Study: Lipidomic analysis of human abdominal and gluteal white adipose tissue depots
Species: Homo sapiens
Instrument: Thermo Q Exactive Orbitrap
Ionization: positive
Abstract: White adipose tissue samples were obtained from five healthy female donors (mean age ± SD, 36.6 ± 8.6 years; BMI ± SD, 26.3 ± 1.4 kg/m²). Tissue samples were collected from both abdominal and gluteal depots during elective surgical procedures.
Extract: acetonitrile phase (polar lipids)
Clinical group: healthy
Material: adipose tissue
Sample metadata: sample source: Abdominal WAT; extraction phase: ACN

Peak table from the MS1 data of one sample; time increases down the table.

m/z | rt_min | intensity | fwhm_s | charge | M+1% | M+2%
659.2882 | 3.62 | 5.1e5 | 11 | - | - | -
337.2354 | 3.62 | 4.6e5 | 8 | - | - | -
360.3114 | 3.62 | 3.5e5 | 8 | - | - | -
332.2800 | 3.62 | 1.7e5 | 8 | - | - | -
286.2744 | 3.62 | 1.4e5 | 19 | - | - | -
429.2618 | 3.62 | 1.0e5 | 56 | - | - | -
399.3089 | 3.62 | 9.0e4 | 11 | - | - | -
674.5330 | 3.62 | 8.0e4 | 11 | - | - | -
425.3670 | 3.62 | 6.8e4 | 48 | - | - | -
703.5413 | 3.62 | 5.2e4 | 13 | - | - | -
774.4915 | 3.66 | 4.5e5 | 11 | - | - | -
334.3038 | 3.66 | 8.1e4 | 11 | - | - | -
350.3270 | 3.71 | 6.3e5 | 57 | - | - | -
378.3583 | 3.71 | 1.6e5 | 54 | - | - | -
482.8561 | 3.71 | 6.2e4 | 43 | - | - | -
430.3903 | 3.75 | 4.3e5 | 22 | 1 | 24 | -
501.3355 | 3.75 | 3.5e5 | 8 | - | - | -
371.3275 | 3.75 | 1.1e5 | 99 | - | - | -
311.2950 | 3.75 | 9.6e4 | 22 | - | - | -
764.4108 | 3.80 | 3.7e5 | 16 | - | - | -
471.4533 | 3.80 | 3.2e5 | 13 | - | - | -
780.3845 | 3.80 | 3.1e5 | 16 | - | - | -
398.4002 | 3.80 | 2.8e5 | 8 | - | - | -
584.4539 | 3.80 | 2.5e5 | 11 | - | - | -
506.3618 | 3.80 | 1.9e5 | 16 | - | - | -
346.8809 | 3.80 | 8.1e4 | 104 | - | - | -
598.4445 | 3.80 | 6.1e4 | 27 | - | - | -
482.3619 | 3.84 | 6.0e5 | 13 | 1 | 28 | -
741.4937 | 3.84 | 4.5e5 | 11 | - | - | -
484.4179 | 3.84 | 2.8e5 | 8 | - | - | -
696.4365 | 3.84 | 2.6e5 | 11 | - | - | -
760.5799 | 3.84 | 2.3e5 | 11 | - | - | -
313.3664 | 3.84 | 1.2e5 | 508 | - | - | -
296.2309 | 3.84 | 6.0e4 | 35 | - | - | -
716.5537 | 3.89 | 4.1e5 | 11 | - | - | -
613.4277 | 3.89 | 7.0e4 | 11 | - | - | -
356.2786 | 3.89 | 6.0e4 | 11 | - | - | -
280.8908 | 3.89 | 5.2e4 | 19 | - | - | -
265.2168 | 3.89 | 5.2e4 | 16 | - | - | -
412.3542 | 3.93 | 5.1e5 | 11 | - | - | -
